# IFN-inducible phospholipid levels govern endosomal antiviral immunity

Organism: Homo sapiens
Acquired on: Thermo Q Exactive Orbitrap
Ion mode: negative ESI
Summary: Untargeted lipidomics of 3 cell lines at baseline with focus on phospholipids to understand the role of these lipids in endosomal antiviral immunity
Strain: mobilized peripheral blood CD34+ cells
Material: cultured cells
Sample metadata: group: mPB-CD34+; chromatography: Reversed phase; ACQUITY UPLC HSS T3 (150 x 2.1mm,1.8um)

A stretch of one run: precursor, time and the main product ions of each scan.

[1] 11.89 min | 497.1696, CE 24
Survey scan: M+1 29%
- large: 497.1686
- medium: 61.9870; 92.0746; 146.9649; 171.9833; 192.9181; 220.8557

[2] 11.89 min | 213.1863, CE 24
- large: 61.9870; 213.1860
- medium: 59.0125; 83.0236; 92.0736; 167.8718; 168.9888; 180.0336; 197.9920
- small: 57.9742; 180.7879; 210.1436

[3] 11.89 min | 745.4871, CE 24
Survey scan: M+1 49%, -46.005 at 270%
- large: 92.0750; 699.4836; 700.4805
- medium: 61.9653; 77.0325; 108.1367; 206.2134; 430.2973

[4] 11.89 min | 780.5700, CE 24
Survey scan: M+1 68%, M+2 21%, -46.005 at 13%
- large: 61.9870
- medium: 207.2668; 251.8097; 358.9324
- small: 64.2464

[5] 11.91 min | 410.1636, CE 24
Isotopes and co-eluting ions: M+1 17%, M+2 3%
- large: 325.1848
- medium: 61.9869; 326.1896; 410.1610
- small: 50.9195; 113.0238; 195.0969; 213.0957; 311.1749; 318.8457; 340.2044; 368.1421; 382.9801

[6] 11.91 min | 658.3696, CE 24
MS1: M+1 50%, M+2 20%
- large: 61.9871
- small: 60.0904; 92.0722; 103.0316; 104.9083; 117.0187; 311.1708; 320.0435; 325.1841; 354.1206

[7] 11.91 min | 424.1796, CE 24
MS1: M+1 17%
- large: 83.0489; 339.2013
- medium: 61.9870; 92.0749; 340.2044
- small: 60.0772; 87.0668; 111.0804; 112.0875; 116.1283; 195.0050; 263.1594

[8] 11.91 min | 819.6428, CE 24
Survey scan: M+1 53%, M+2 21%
- large: 627.5204; 628.5239
- medium: 57.9610; 61.9869; 92.0721; 92.0769; 106.0037; 109.9004; 230.8533; 286.2806; 591.2749; 644.9506; 689.8264; 759.6131; 760.6186

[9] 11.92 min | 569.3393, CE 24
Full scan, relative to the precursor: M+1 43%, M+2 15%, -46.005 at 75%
- large: 391.2347; 392.2379; 523.3300
- medium: 61.9868; 83.0489; 121.0284; 141.1266; 281.9173; 356.8319

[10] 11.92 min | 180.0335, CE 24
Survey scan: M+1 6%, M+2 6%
- large: 59.0125; 61.9869; 79.9560; 116.0708; 180.0332
- medium: 57.9744; 83.0239; 90.9222; 91.9197; 116.9272; 121.0286
- small: 51.9098; 75.0197

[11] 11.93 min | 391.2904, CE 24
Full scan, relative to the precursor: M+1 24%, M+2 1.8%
- large: 59.0125
- small: 60.0159; 61.9869; 103.9773; 149.0832; 222.1980; 329.1778; 331.2686

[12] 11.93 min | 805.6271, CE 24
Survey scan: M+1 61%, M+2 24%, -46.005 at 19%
- large: 627.5233; 628.5191; 759.6195
- medium: 92.0737; 328.0579; 410.4954

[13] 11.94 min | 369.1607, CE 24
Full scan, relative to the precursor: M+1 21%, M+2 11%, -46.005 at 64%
- large: 61.9871; 311.1697; 312.1732
- medium: 66.8978; 92.0730; 164.0585; 274.2774; 279.9685

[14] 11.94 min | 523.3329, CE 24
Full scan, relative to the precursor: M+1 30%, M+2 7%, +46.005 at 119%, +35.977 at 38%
- large: 61.9869; 391.2369
- medium: 65.9054; 65.9226; 92.0730; 92.0782; 264.9006; 316.6907; 392.2371

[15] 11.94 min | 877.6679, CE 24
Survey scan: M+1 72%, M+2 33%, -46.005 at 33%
- large: 61.9869; 92.0742; 95.9973; 104.0748; 115.9202; 117.0889; 286.8840; 289.1497; 291.3630; 699.5614; 700.5680; 742.6030; 772.7859

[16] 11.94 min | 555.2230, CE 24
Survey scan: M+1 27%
- large: 61.9869; 92.0752; 497.1702
- medium: 58.0762; 58.0795; 116.9278; 226.0516; 339.1975; 489.7780

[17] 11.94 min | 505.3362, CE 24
- large: 59.0125
- medium: 459.3288
- small: 60.0158; 61.9870; 186.1444; 330.1752; 445.3543; 446.3577; 460.3306

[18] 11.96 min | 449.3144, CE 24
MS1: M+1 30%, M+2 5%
- large: 61.9870; 72.0052; 80.0666; 146.9658; 198.0383; 343.1511

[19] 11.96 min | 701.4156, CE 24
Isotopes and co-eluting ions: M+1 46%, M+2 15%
- large: 61.9870
- medium: 255.2337; 699.4792
- small: 71.0941; 92.0757; 128.9162; 318.9272; 348.2342; 655.3427

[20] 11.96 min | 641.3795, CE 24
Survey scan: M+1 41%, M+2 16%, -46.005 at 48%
- large: 61.9868; 92.0744; 462.4813; 463.2738; 464.2740; 505.3222; 537.5491; 595.3654
- medium: 78.9635

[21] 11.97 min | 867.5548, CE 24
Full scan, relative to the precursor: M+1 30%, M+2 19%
- large: 61.9870
- medium: 78.8924; 81.1119; 134.0982; 157.8285; 195.1820; 222.1473; 279.2340; 406.1970; 579.1751; 621.7106; 826.1796; 859.7551

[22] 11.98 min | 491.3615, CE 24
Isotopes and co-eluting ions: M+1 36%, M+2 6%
- large: 58.9993; 61.9870; 72.0788; 72.9199; 92.0736; 200.8582; 228.8852; 308.7788; 325.1814; 445.3541

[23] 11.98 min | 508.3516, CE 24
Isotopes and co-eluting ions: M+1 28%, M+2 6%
- large: 59.0125; 61.9870
- medium: 60.0158
- small: 78.0367; 92.0720; 92.0767; 146.9648; 193.1104; 252.2552; 274.9964

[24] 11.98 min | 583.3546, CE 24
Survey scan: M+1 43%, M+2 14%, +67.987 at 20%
- large: 391.2362
- medium: 61.9869; 114.8955; 146.9650; 150.8231; 175.8531; 220.0876; 282.2296; 433.5150; 516.5233; 571.2540

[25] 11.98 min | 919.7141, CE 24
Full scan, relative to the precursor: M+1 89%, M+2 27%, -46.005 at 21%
- large: 741.6140
- medium: 65.0709; 78.0147; 158.9747; 742.6138

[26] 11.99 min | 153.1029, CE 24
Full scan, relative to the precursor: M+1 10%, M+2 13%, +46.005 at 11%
- large: 59.0124; 81.0445; 95.0602; 153.1028
- medium: 65.9973; 69.0081; 80.9641; 83.0238; 91.9279; 106.9172

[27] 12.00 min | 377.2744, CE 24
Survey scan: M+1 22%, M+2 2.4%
- large: 61.9869; 92.0722; 92.0780; 121.0636; 146.9654

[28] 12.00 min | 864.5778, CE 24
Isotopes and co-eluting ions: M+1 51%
- large: 92.0761; 279.2337; 303.2323; 819.5842
- medium: 89.9591; 89.9971; 92.0708; 241.0142; 459.2235; 650.6040; 864.5661

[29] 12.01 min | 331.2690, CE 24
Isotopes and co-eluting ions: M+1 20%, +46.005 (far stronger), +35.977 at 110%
- large: 61.9870; 92.0726; 331.2680
- medium: 270.9307; 273.3146

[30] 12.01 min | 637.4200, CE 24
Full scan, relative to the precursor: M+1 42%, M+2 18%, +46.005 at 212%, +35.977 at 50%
- large: 61.9869; 92.0726; 92.0781; 505.3209; 506.3195
- medium: 86.9985; 209.2592; 458.0045

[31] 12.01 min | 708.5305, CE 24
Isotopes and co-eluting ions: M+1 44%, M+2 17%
- large: 61.9871
- medium: 61.9839; 92.0727; 92.0776; 482.1893

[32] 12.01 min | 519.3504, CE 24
- large: 459.3303; 460.3329
- medium: 61.9868; 146.9645; 200.1722; 514.8275

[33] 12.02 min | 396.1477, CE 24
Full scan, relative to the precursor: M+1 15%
- large: 311.1697
- medium: 61.9871; 92.0740; 312.1721; 339.2016
- small: 51.0120; 83.0487; 190.1589; 326.1918

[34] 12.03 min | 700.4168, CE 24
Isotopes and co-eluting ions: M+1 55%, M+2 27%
- large: 61.9870
- small: 74.8843; 75.1085; 209.0044; 224.1294; 255.2318; 506.3218; 507.3270

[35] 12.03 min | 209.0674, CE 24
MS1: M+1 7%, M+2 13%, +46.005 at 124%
- large: 61.9870; 191.0563; 207.0116; 209.0664
- medium: 57.0578; 59.0125; 76.9688; 89.9250; 92.0750; 119.9617; 164.8941

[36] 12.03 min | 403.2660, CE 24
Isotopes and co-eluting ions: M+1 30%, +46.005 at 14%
- large: 61.9869; 403.2643
- medium: 59.0116; 92.0735; 98.9330; 146.9649; 164.9191; 233.9028; 250.0192; 269.0358

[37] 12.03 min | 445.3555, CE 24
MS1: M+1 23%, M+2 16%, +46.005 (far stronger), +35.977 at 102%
- large: 445.3555
- medium: 60.9987; 80.9246; 99.8822; 122.9655; 126.0446; 325.1834; 352.1810; 370.6804

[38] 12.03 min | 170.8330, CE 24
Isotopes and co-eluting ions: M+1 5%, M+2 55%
- large: 125.8915; 170.8327
- medium: 59.0124; 61.9870; 127.1119; 168.8358
- small: 89.0229; 153.0917; 166.1493; 168.9890; 169.0867

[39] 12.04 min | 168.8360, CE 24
- large: 61.9870; 83.0238; 168.8358
- medium: 59.0124; 134.8640
- small: 107.1347; 131.1512

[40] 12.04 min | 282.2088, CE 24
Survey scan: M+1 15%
- large: 61.9868; 239.2014; 264.1984; 282.2090
- medium: 59.0124; 97.0155; 97.9083; 121.8873

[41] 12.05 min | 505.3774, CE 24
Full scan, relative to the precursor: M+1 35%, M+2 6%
- large: 59.0125
- medium: 459.3279
- small: 60.0157; 61.9869; 88.0383; 92.0730; 103.0655; 108.8589; 114.0954; 226.0703; 330.1570; 445.3543; 460.3316

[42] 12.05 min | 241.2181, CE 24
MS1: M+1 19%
- large: 61.9870; 241.2176
- medium: 59.0125; 239.2016
- small: 57.9742; 225.1507

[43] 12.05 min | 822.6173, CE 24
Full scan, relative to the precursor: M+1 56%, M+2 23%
- large: 61.9870
- small: 62.0593; 158.9254; 376.8424; 629.5198

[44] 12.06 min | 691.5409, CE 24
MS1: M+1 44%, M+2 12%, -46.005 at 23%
- large: 92.0718; 92.0765; 645.5303; 646.5337
- medium: 74.0256; 187.7857; 225.1931; 249.1896; 660.4810

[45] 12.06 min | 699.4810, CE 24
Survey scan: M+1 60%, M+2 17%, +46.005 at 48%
- large: 61.9870; 699.4807
- medium: 505.3203; 506.3251
- small: 74.9674; 78.9653; 131.1155; 142.1072; 167.9225; 178.0663; 179.2276; 511.4679; 519.8961

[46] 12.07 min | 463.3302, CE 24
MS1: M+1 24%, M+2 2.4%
- large: 59.0125
- medium: 61.9869; 92.0720; 92.0779; 311.1696; 461.3377
- small: 50.0291; 66.9169; 74.0486; 323.3472; 350.0514; 439.4146

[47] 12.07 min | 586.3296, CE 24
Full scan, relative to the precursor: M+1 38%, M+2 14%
- large: 61.9870
- medium: 92.0740; 255.2335
- small: 97.9288; 118.9736; 314.1512

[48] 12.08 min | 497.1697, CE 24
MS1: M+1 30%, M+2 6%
- large: 497.1681
- medium: 61.9870; 98.1264; 134.9013; 191.1125; 219.1847

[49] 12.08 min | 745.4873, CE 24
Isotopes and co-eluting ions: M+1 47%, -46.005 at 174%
- large: 699.4802; 700.4853
- medium: 212.8054; 351.3936; 422.4107; 685.5259

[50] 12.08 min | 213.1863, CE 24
- large: 61.9871; 213.1856
- medium: 59.0125; 83.0238; 124.9582; 128.0340; 167.8719; 168.9889; 180.0333; 180.8585; 197.9923; 211.1703
- small: 56.9271

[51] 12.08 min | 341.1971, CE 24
- large: 339.2007
- medium: 341.2005
- small: 59.0125; 61.9869; 66.0456; 92.0733; 93.8753; 94.1260; 139.8864; 146.9639; 183.0119; 339.1584

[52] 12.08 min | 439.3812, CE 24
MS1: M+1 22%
- large: 83.0490
- medium: 61.9869; 439.3795
- small: 80.0111; 84.0522; 103.9078; 127.0393; 136.0716; 138.9655; 211.9197; 297.1564; 341.3128

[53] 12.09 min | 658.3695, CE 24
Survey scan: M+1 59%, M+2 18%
- large: 61.9870
- medium: 92.0737
- small: 57.8970; 92.9957; 113.9566; 141.1831; 347.3219; 382.9162; 479.0486

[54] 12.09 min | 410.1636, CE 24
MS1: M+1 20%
- large: 325.1853
- medium: 61.9869; 311.1693; 326.1891
- small: 92.0766; 105.9232; 152.9414; 227.8315

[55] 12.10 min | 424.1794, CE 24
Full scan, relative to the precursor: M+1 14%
- large: 61.9870; 339.2010
- medium: 83.0487; 92.0720; 92.0772; 250.8901; 261.0858; 296.2196; 340.2043; 424.1762
- small: 52.0816; 96.9464; 145.0828; 332.6592

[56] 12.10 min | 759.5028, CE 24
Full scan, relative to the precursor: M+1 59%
- large: 61.9869; 699.4810; 700.4858
- medium: 56.9750; 293.2607; 329.7043; 401.3600; 419.7025; 606.4514; 627.5224
- small: 53.0475; 106.0222

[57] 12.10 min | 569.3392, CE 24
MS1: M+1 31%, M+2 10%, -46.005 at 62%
- large: 92.0740; 121.0286; 391.2340
- medium: 61.9868; 84.0410; 404.4478; 523.3295; 524.3359

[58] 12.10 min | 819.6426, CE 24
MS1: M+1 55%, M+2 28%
- large: 627.5262; 628.5270; 759.6140
- medium: 57.9742; 61.9869; 92.0745; 118.9919; 126.0015; 130.0159; 130.8370; 182.7890; 229.0056; 231.9466; 303.2375; 392.3327; 643.2358; 760.6188

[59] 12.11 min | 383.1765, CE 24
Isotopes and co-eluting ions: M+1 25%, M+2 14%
- large: 59.0125; 297.1535; 323.1548; 325.1854
- medium: 54.9090; 61.9868; 83.0490; 85.8851; 92.0726; 92.0776; 298.1572

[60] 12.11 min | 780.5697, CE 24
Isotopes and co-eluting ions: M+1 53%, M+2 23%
- large: 61.9870
- medium: 494.4290; 515.6517; 632.6168
- small: 182.1608; 203.1952
